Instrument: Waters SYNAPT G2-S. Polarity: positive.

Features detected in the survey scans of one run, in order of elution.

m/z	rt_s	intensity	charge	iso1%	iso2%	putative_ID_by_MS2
559.1485	376	1.1e4	1	26	-	C20H24N8NaO10+
341.3045	376	1.1e4	1	24	-
537.1668	376	7.3e3	1	28	-
565.3117	376	5.8e3	1	30	-
581.3057	376	3.8e3	1	28	-
327.1405	376	3.7e3	-	-	-
639.2846	376	3.6e3	-	-	-
623.3152	376	2.3e3	-	-	-
339.2887	376	2.2e3	-	-	-
120.0192	376	2.1e3	-	-	-
601.3311	376	2.1e3	1	38	-
291.0695	380	2.7e4	1	12	2
110.0351	380	1.9e4	1	4	-
119.0354	380	1.8e4	1	5	-
159.0278	380	9.5e3	1	10	-
150.0777	380	2.3e3	-	-	-
153.0411	380	1.8e3	-	-	-
232.1542	383	4.6e4	1	13	2
305.1601	383	1.9e4	1	17	-
173.0809	383	4.8e3	-	-	-
575.1223	383	4.6e3	1	28	-
555.2904	383	4.5e3	1	30	-
577.2786	383	3.9e3	1	36	15
313.2731	383	3.1e3	1	23	-
240.2320	383	2.5e3	1	24	-
537.2800	383	1.9e3	-	-	-
288.1809	383	1.6e3	-	-	-
307.0434	388	1.1e5	1	10	7
175.0021	388	5.4e3	1	7	-
344.9988	388	3.6e3	1	15	16
329.0250	388	3.3e3	-	-	-
467.1874	388	1.7e3	-	-	-
120.0810	392	1.3e5	1	8	-	C8H10N+
338.1891	392	3.7e4	1	17	6
103.0544	392	1.8e4	1	9	-
185.0982	392	1.3e4	1	17	-
118.0652	392	9.1e3	1	16	-
166.0865	392	9.0e3	-	-	-
149.0597	392	2.1e3	-	-	-
241.9979	392	1.7e3	-	-	-
423.1605	392	1.6e3	-	-	-
382.1786	396	7.5e4	1	20	7
282.0485	396	1.6e3	-	-	-
158.1178	400	7.3e5	1	7	1
645.3304	400	1.2e4	1	36	16
420.1339	400	1.1e4	1	22	15
623.3459	400	9.2e3	1	36	25
282.0900	400	6.3e3	1	16	-
404.1601	400	3.3e3	1	23	-
238.1005	400	3.0e3	-	-	-
132.1020	400	3.0e3	1	15	-
196.0738	400	2.8e3	-	-	-
613.2797	400	2.6e3	-	-	-
462.2659	400	2.5e3	-	-	-
112.1121	400	1.6e3	-	-	-
180.0994	400	1.5e3	-	-	-
547.3527	400	1.5e3	-	-	-
188.0708	405	3.0e4	1	13	-
146.0603	405	1.7e4	1	9	-
144.0808	405	6.6e3	-	-	-
621.3313	405	6.1e3	-	-	-
597.3322	405	3.8e3	1	45	-
595.3151	405	2.2e3	-	-	-
159.0916	405	2.1e3	-	-	-
170.0598	408	2.9e3	-	-	-
281.0082	408	1.5e3	-	-	-
255.0909	412	5.7e4	1	13	4
211.1013	412	1.3e4	-	-	-
293.0464	412	9.8e3	-	-	-
301.1434	412	4.6e3	-	-	-
208.0138	412	2.6e3	-	-	-
432.2360	412	2.5e3	-	-	-
176.0662	412	2.1e3	-	-	-
126.0916	412	2.0e3	-	-	-
214.0926	412	1.8e3	-	-	-
244.0789	417	9.8e3	1	10	-
260.0528	417	7.8e3	-	-	-
138.0549	417	6.4e3	1	6	-
230.0697	417	3.8e3	-	-	-
205.9784	417	1.6e3	-	-	-
104.1071	425	1.5e5	1	6	-
144.1019	425	4.8e4	1	8	-
182.0577	425	3.6e3	-	-	-
156.0422	433	3.6e4	1	4	8
140.0682	433	2.2e4	1	6	-
257.1468	433	1.3e4	1	14	-	C10H22N2NaO4+
273.1206	433	4.7e3	1	12	-
218.1381	433	3.8e3	-	-	-	C10H20NO4+
216.0541	433	3.1e3	-	-	-
112.0524	433	3.0e3	-	-	-
110.0348	433	2.1e3	-	-	-
132.1018	433	2.0e3	-	-	-
200.0770	433	1.8e3	-	-	-
251.0084	433	1.7e3	-	-	-
118.0865	436	5.5e5	1	5	-
152.0567	436	3.0e4	1	6	-
153.0406	436	8.8e3	1	4	-
322.0540	436	6.6e3	1	12	10
235.1648	436	2.8e3	-	-	-
136.0140	436	2.7e3	-	-	-
